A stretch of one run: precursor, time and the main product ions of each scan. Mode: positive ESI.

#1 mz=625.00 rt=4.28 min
Large | 149.0233; 365.1206
Medium | 112.1120; 121.0287; 204.9808; 366.1245; 377.2143; 391.1934; 475.3254; 609.3085; 620.3993
Small | 207.0654; 311.1828; 357.0184; 357.1561; 378.2184; 385.9715; 429.0492; 449.1994; 469.1100; 568.2933; 621.4003

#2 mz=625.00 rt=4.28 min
Large | 365.1209
Medium | 112.1125; 121.0290; 149.0237; 204.9810; 366.1248; 377.2144; 391.1938; 609.3093; 620.3993
Small | 207.0657; 311.1833; 357.0185; 357.1570; 385.9716; 429.0501; 449.1999; 469.1107; 475.3253; 487.1149; 568.2938; 621.4024

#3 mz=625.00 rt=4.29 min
Large | 365.1209
Medium | 112.1123; 121.0289; 149.0235; 204.9811; 366.1245; 377.2146; 391.1935; 609.3090; 620.3989
Small | 207.0660; 311.1830; 357.0188; 378.2191; 385.9709; 429.0492; 469.1102; 475.3249; 487.1158; 568.2939; 610.3135; 621.4018

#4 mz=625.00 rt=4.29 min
Large | 365.1210
Medium | 112.1124; 121.0290; 149.0237; 204.9813; 366.1248; 377.2148; 391.1940; 609.3097; 620.3995
Small | 207.0662; 311.1829; 357.0191; 378.2185; 385.9724; 429.0496; 469.1107; 475.3255; 487.1145; 568.2944; 610.3140; 621.4028

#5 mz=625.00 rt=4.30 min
Large | 365.1211
Medium | 112.1123; 121.0288; 149.0235; 204.9809; 366.1248; 377.2146; 391.1938; 469.1104; 609.3094; 620.3990
Small | 207.0658; 285.0759; 311.1830; 357.0186; 385.9719; 429.0496; 475.3250; 487.1121; 508.2989; 610.3132; 621.4014

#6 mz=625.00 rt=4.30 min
Large | 365.1211
Medium | 112.1122; 121.0290; 149.0236; 204.9810; 366.1250; 377.2147; 429.0497; 469.1109; 609.3094; 620.3991
Small | 207.0655; 285.0760; 311.1833; 357.0187; 385.9723; 391.1932; 426.2961; 475.3244; 487.1138; 508.2989; 621.4021

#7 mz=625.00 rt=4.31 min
Large | 365.1210
Medium | 112.1122; 121.0287; 149.0235; 204.9811; 366.1244; 469.1104; 508.2985; 609.3090; 620.3995
Small | 207.0655; 285.0768; 311.1837; 357.0186; 377.2144; 385.9725; 426.2965; 429.0494; 475.3245; 487.1162; 583.2930; 621.4021

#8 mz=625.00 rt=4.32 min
Large | 365.1210
Medium | 112.1122; 121.0287; 149.0237; 204.9812; 366.1248; 508.2993; 620.3996
Small | 207.0660; 311.1828; 357.0193; 424.2337; 426.2966; 429.0491; 435.2199; 469.1106; 475.3247; 487.1172; 568.2943; 583.2921; 609.3091; 621.4034

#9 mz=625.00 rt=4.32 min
Large | 365.1208
Medium | 112.1124; 149.0237; 366.1248; 620.3993
Small | 121.0291; 137.1071; 204.9810; 207.0663; 285.1298; 301.0955; 311.1833; 365.3143; 424.2328; 435.2206; 469.1103; 475.3249; 508.2990; 568.2944; 569.3084; 583.2928; 621.4014

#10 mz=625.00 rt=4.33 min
Large | 365.1210
Medium | 149.0237; 366.1245; 568.2935; 569.3118; 620.3994
Small | 112.1124; 204.9814; 285.1304; 301.0947; 311.1830; 365.3143; 435.2201; 475.3250; 508.2988; 570.3157; 583.2938; 621.4022

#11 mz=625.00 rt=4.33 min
Large | 365.1214
Medium | 366.1248; 569.3135; 620.4000
Small | 112.1122; 149.0239; 277.0695; 311.1833; 365.3144; 435.2214; 475.3258; 568.2946; 570.3165; 583.2935; 621.4022

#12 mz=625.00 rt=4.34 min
Large | 365.1212
Medium | 366.1246; 569.3138; 570.3168
Small | 112.1122; 149.0236; 204.9810; 277.0686; 311.1829; 365.3142; 435.2205; 475.3253; 568.2942; 583.2930; 585.2880; 620.3991; 621.4028

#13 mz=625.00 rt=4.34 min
Large | 365.1213; 569.3146
Medium | 366.1250; 570.3174; 583.2933; 620.3995
Small | 112.1121; 133.0867; 149.0238; 204.9811; 277.0691; 311.1837; 365.3143; 435.2199; 475.3250; 508.2990; 568.2946; 571.3204; 584.2961; 585.2894; 621.4033

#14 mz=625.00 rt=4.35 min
Large | 365.1209; 569.3142
Medium | 366.1247; 570.3175; 583.2935; 620.3991
Small | 112.1119; 133.0865; 149.0236; 204.9811; 311.1832; 508.2989; 547.3311; 569.5555; 571.3196; 584.2968; 585.2885; 621.4022

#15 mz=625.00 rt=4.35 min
Large | 569.3145
Medium | 365.1210; 570.3176; 583.2935; 620.3997
Small | 112.1123; 133.0867; 149.0239; 204.9811; 311.1832; 366.1246; 508.2994; 547.3325; 569.5557; 571.3196; 585.2889; 621.4023

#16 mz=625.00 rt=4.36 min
Large | 569.3145
Medium | 365.1211; 570.3180
Small | 112.1125; 133.0869; 149.0234; 204.9812; 311.1831; 508.2990; 547.3324; 569.5557; 571.3202; 583.2937; 585.2888; 620.3995; 621.4022

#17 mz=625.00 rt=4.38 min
Large | 569.3143
Medium | 570.3195; 585.2893
Small | 112.1124; 133.0863; 149.0238; 184.1333; 204.9814; 256.1699; 311.1837; 357.0193; 385.9721; 429.0498; 508.2990; 547.3331; 571.3231; 583.2937; 620.3997

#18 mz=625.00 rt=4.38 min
Large | 569.3142
Medium | 570.3193; 585.2889
Small | 112.1122; 133.0865; 149.0236; 204.9813; 311.1830; 508.2991; 547.3328; 583.2939; 620.3995

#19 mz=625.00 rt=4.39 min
Large | 569.3148
Medium | 570.3177; 585.2882
Small | 133.0863; 204.9809; 311.1836; 547.3328; 583.2935

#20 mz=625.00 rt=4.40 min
Large | 569.3148
Medium | 311.1836; 570.3179; 583.2941
Small | 112.1124; 133.0872; 166.1227; 184.1329; 198.1276; 199.1355; 227.0604; 256.1704; 284.2228; 375.2645; 421.2414; 435.2206; 449.3095; 450.2130; 479.2463; 571.3204; 585.2897; 620.3995

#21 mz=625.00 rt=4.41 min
Large | 569.3149
Medium | 112.1123; 166.1227; 184.1333; 199.1357; 256.1706; 284.2227; 311.1836; 421.2410; 435.2203; 449.3096; 450.2126; 451.2488; 479.2466; 570.3181; 583.2938; 620.3989
Small | 227.0600; 347.2036; 375.2634; 422.2512; 585.2896

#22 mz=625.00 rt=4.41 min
Large | 112.1123; 184.1332; 311.1833; 421.2408; 569.3144
Medium | 166.1228; 227.0599; 273.1681; 284.2222; 347.2036; 363.0693; 422.2492; 435.2201; 449.3090; 450.2124; 451.2470; 465.2661; 468.2235; 479.2465; 570.3175; 583.2936; 620.3986

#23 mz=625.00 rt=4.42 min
Large | 112.1123; 184.1337; 311.1836; 421.2412
Medium | 149.0232; 166.1229; 202.1446; 227.0593; 273.1676; 284.2225; 347.2044; 363.0689; 422.2470; 432.2024; 435.2206; 449.3095; 450.2127; 451.2482; 465.2669; 468.2238; 479.2471; 569.3149

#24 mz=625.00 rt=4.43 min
Large | 112.1124; 184.1336; 311.1833; 421.2415; 450.2128
Medium | 149.0237; 166.1231; 227.0595; 273.1676; 284.2222; 347.2043; 363.0687; 415.1645; 422.2458; 432.2021; 435.2207; 449.3099; 451.2460; 465.2670; 468.2235; 479.2473; 493.2267

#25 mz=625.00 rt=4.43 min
Large | 311.1835; 421.2414
Medium | 112.1125; 126.0553; 166.1230; 184.1336; 208.1326; 209.0493; 227.0597; 273.1677; 284.2227; 312.1870; 347.2039; 422.2449; 432.2026; 435.2203; 449.3099; 450.2127; 451.2477; 465.2671; 468.2234; 479.2478

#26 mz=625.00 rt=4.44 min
Large | 311.1836; 421.2412; 449.3103; 450.2130; 451.2468
Medium | 112.1123; 126.0553; 157.1337; 184.1333; 208.1324; 227.0597; 239.2120; 273.1676; 312.1865; 347.2038; 422.2458; 432.2021; 435.2203; 450.3138; 465.2677; 468.2240; 479.2475

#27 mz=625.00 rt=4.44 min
Large | 112.1123; 311.1834; 421.2413; 435.2206; 449.3098; 450.2128; 451.2460
Medium | 126.0550; 157.1338; 207.0670; 208.1327; 227.0597; 239.2129; 273.1680; 334.1794; 347.2048; 422.2446; 432.2025; 450.3142; 465.2667; 468.2237; 479.2484

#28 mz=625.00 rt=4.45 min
Large | 112.1123; 311.1832; 421.2411; 432.2022; 435.2205; 449.3103; 450.2126; 451.2479
Medium | 126.0552; 157.1339; 207.0659; 208.1327; 239.2127; 263.1267; 273.1680; 347.2043; 422.2452; 450.3138; 451.2308; 465.2672; 468.2233; 479.2473

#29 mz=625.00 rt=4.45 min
Large | 112.1122; 311.1832; 421.2410; 432.2018; 450.2123
Medium | 126.0552; 157.1338; 207.0662; 208.1333; 239.2120; 273.1675; 347.2043; 422.2447; 433.2045; 435.2205; 449.3095; 451.2281; 451.2534; 465.2656; 468.2234; 479.2471; 612.3210

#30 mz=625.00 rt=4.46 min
Large | 112.1125; 421.2410; 432.2020; 450.2125
Medium | 100.1123; 126.0552; 157.1337; 207.0659; 208.1332; 273.1680; 311.1835; 347.2041; 422.2436; 433.2046; 435.2201; 449.3089; 451.2209; 468.2236; 479.2462; 612.3206
Small | 239.2120; 469.2273

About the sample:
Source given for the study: cover crops
Setting: hydroponic
Material: root exudate
Method: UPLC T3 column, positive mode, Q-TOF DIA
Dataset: CoverCrop RootExudates LCMS/MS DIA
